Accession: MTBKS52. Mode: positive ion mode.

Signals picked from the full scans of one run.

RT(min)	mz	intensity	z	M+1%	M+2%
8.04	114.962	6.1e0	-	-	-
8.04	565.320	5.0e0	-	-	-
8.05	111.984	2.0e1	-	-	-
8.05	112.518	9.1e0	-	-	-
8.05	113.017	8.1e0	-	-	-
8.05	513.289	5.1e0	-	-	-
8.05	156.970	5.1e0	-	-	-
8.06	186.967	3.2e1	-	-	-
8.06	165.989	4.1e0	-	-	-
8.07	111.968	9.1e0	-	-	-
8.08	142.971	1.2e1	-	-	-
8.08	149.957	7.1e0	-	-	-
8.08	130.014	5.1e0	-	-	-
8.08	107.072	5.1e0	-	-	-
8.08	111.525	1.0e1	-	-	-
8.08	117.965	9.1e0	-	-	-
8.09	102.095	2.3e1	-	-	-
8.09	124.960	4.1e0	-	-	-
8.10	115.971	2.6e1	-	-	-
8.10	199.986	5.3e0	-	-	-
8.12	182.986	2.3e1	-	-	-
8.12	102.128	5.7e0	-	-	-
8.12	165.991	5.1e0	-	-	-
8.13	201.013	2.4e1	-	-	-
8.13	171.998	1.6e1	-	-	-
8.13	169.978	1.3e1	-	-	-
8.13	102.016	7.1e0	-	-	-
8.17	102.093	1.7e1	-	-	-
8.18	111.989	1.8e1	-	-	-
8.18	137.992	8.1e0	-	-	-
8.19	184.990	1.4e1	-	-	-
8.21	112.518	8.1e0	-	-	-
8.22	165.991	6.1e0	-	-	-
8.23	186.963	3.1e1	-	-	-
8.24	147.965	4.1e0	-	-	-
8.25	139.984	1.8e1	-	-	-
8.26	111.985	1.6e1	-	-	-
8.26	107.078	8.1e0	-	-	-
8.27	127.972	3.5e0	-	-	-
8.29	304.893	4.1e0	-	-	-
8.30	102.094	2.4e1	-	-	-
8.30	117.934	6.1e0	-	-	-
8.30	147.972	4.1e0	-	-	-
8.30	101.011	5.1e0	-	-	-
8.32	112.967	9.5e0	-	-	-
8.32	101.968	4.1e0	-	-	-
8.33	139.987	2.2e1	-	-	-
8.33	149.954	9.1e0	-	-	-
8.33	165.988	7.1e0	-	-	-
8.34	100.014	7.1e0	-	-	-
8.34	223.989	3.2e0	-	-	-
8.35	186.959	3.5e1	-	-	-
8.35	113.024	6.1e0	-	-	-
8.35	156.005	9.1e0	-	-	-
8.35	102.032	8.1e0	-	-	-
8.35	146.982	4.1e0	-	-	-
8.36	130.969	3.0e1	-	-	-
8.36	228.200	2.4e1	-	-	-
8.36	171.989	1.1e1	-	-	-
8.37	101.009	4.1e0	-	-	-
8.38	143.959	1.4e1	-	-	-
8.38	101.073	6.1e0	-	-	-
8.41	547.277	7.1e0	-	-	-
8.41	102.009	5.1e0	-	-	-
8.41	201.010	2.3e1	-	-	-
8.41	115.967	1.6e1	-	-	-
8.41	112.520	9.7e0	-	-	-
8.41	139.012	4.1e0	-	-	-
8.42	115.971	1.8e1	-	-	-
8.42	100.018	5.2e0	-	-	-
8.43	117.965	8.1e0	-	-	-
8.43	124.964	6.1e0	-	-	-
8.45	182.988	2.6e1	-	-	-
8.46	145.928	6.4e0	-	-	-
8.46	228.211	6.1e0	-	-	-
8.46	112.959	6.3e0	-	-	-
8.47	128.955	4.4e1	-	-	-
8.47	102.033	6.1e0	-	-	-
8.48	130.970	4.2e1	-	-	-
8.50	128.958	4.3e1	-	-	-
8.52	111.521	1.7e1	-	-	-
8.52	115.968	1.5e1	-	-	-
8.52	117.936	4.1e0	-	-	-
8.53	126.965	6.1e0	-	-	-
8.54	107.077	4.1e0	-	-	-
8.57	201.016	2.6e1	-	-	-
8.58	114.979	1.1e1	-	-	-
8.58	141.000	7.1e0	-	-	-
8.58	102.032	6.1e0	-	-	-
8.58	236.945	5.1e0	-	-	-
8.59	102.093	1.9e1	-	-	-
8.59	112.524	6.5e0	-	-	-
8.60	110.021	2.8e1	-	-	-
8.60	112.962	1.2e1	-	-	-
8.60	158.007	1.1e1	-	-	-
8.61	158.014	1.5e1	-	-	-
8.61	113.018	7.1e0	-	-	-
8.63	155.001	2.7e1	-	-	-
8.63	185.988	1.3e1	-	-	-
8.64	128.955	4.3e1	-	-	-
8.64	143.962	1.5e1	-	-	-
8.64	171.993	1.0e1	-	-	-
8.65	112.957	8.1e0	-	-	-
8.65	147.964	4.2e0	-	-	-
8.67	153.003	4.1e0	-	-	-
8.68	186.961	3.4e1	-	-	-
8.68	111.524	1.4e1	-	-	-
8.68	142.965	1.3e1	-	-	-
8.68	303.892	8.1e0	-	-	-
8.68	117.960	6.3e0	-	-	-
8.69	130.974	3.7e1	-	-	-
8.69	224.004	4.1e0	-	-	-
8.70	128.958	3.7e1	-	-	-
8.70	204.976	5.1e0	-	-	-
8.73	101.076	5.1e0	-	-	-
8.74	111.984	1.6e1	-	-	-
8.75	115.969	1.9e1	-	-	-
8.76	155.004	3.5e1	-	-	-
8.76	182.987	2.9e1	-	-	-
8.76	100.011	4.2e0	-	-	-
8.76	417.249	4.1e0	-	-	-
8.77	159.971	9.1e0	-	-	-
8.79	183.978	4.3e0	-	-	-
8.79	144.995	4.1e0	-	-	-
8.79	130.971	3.7e1	-	-	-
8.79	243.896	9.1e0	-	-	-
8.79	114.020	4.1e0	-	-	-
8.80	286.881	3.0e0	-	-	-
8.81	149.967	6.1e0	-	-	-
8.81	102.508	3.0e0	-	-	-
8.82	140.996	5.1e0	-	-	-
8.83	114.974	8.1e0	-	-	-
8.83	137.989	8.1e0	-	-	-
8.83	112.522	7.1e0	-	-	-
8.84	112.018	4.2e1	-	-	-
8.85	115.968	2.0e1	-	-	-
8.85	241.890	1.4e1	-	-	-
8.85	156.973	8.9e0	-	-	-
8.85	100.018	5.1e0	-	-	-
8.85	110.021	3.0e1	-	-	-
8.86	467.288	7.1e0	-	-	-
8.87	113.020	8.3e0	-	-	-
8.87	140.962	6.1e0	-	-	-
8.88	128.958	3.6e1	-	-	-
8.88	145.930	7.4e0	-	-	-
8.89	169.984	1.4e1	-	-	-
8.89	142.967	1.1e1	-	-	-
8.90	186.961	3.8e1	-	-	-
8.90	184.993	1.1e1	-	-	-
8.90	172.000	1.1e1	-	-	-
8.90	100.015	8.1e0	-	-	-
8.90	111.522	1.7e1	-	-	-
8.90	147.971	7.1e0	-	-	-
8.91	185.989	1.3e1	-	-	-
8.92	101.071	1.1e1	-	-	-
8.93	111.985	1.6e1	-	-	-
8.93	158.004	1.4e1	-	-	-
8.93	159.972	1.3e1	-	-	-
8.93	102.016	8.4e0	-	-	-
8.93	102.512	4.1e0	-	-	-
8.94	158.011	1.7e1	-	-	-
8.95	143.969	1.2e1	-	-	-
8.95	117.961	6.1e0	-	-	-
8.96	115.970	1.9e1	-	-	-
8.96	128.956	4.2e1	-	-	-
8.97	183.978	7.1e0	-	-	-
8.97	140.996	7.0e0	-	-	-
8.97	100.011	4.1e0	-	-	-
8.98	113.012	7.1e0	-	-	-
8.99	117.938	6.1e0	-	-	-
8.99	106.074	4.1e0	-	-	-
9.01	121.068	4.4e1	-	-	-
9.01	433.244	3.7e1	-	-	-
9.01	184.984	1.2e1	-	-	-
9.01	323.047	5.1e0	-	-	-
9.01	425.139	1.5e1	-	-	-
9.01	792.387	5.1e0	-	-	-
9.02	142.968	1.1e1	-	-	-
9.02	144.993	3.2e0	-	-	-
9.03	790.386	1.9e1	-	-	-
9.03	129.056	6.1e0	-	-	-
9.04	487.105	1.4e1	-	-	-
9.04	221.053	6.1e0	-	-	-
9.05	474.258	3.4e1	-	-	-
9.05	130.967	3.2e1	-	-	-
9.05	223.993	6.1e0	-	-	-
9.05	199.019	4.1e0	-	-	-
9.06	128.031	3.7e0	-	-	-
9.07	106.069	6.6e0	-	-	-
9.07	149.032	5.1e0	-	-	-
9.07	102.093	1.7e1	-	-	-
9.07	795.334	8.1e0	-	-	-
9.08	102.132	6.1e0	-	-	-
9.08	426.134	4.1e0	-	-	-
9.09	182.990	2.8e1	-	-	-
9.09	171.999	1.3e1	-	-	-
9.09	126.961	1.0e1	-	-	-
9.10	446.236	5.1e0	-	-	-
9.11	400.218	6.1e0	-	-	-
9.11	114.016	4.1e0	-	-	-
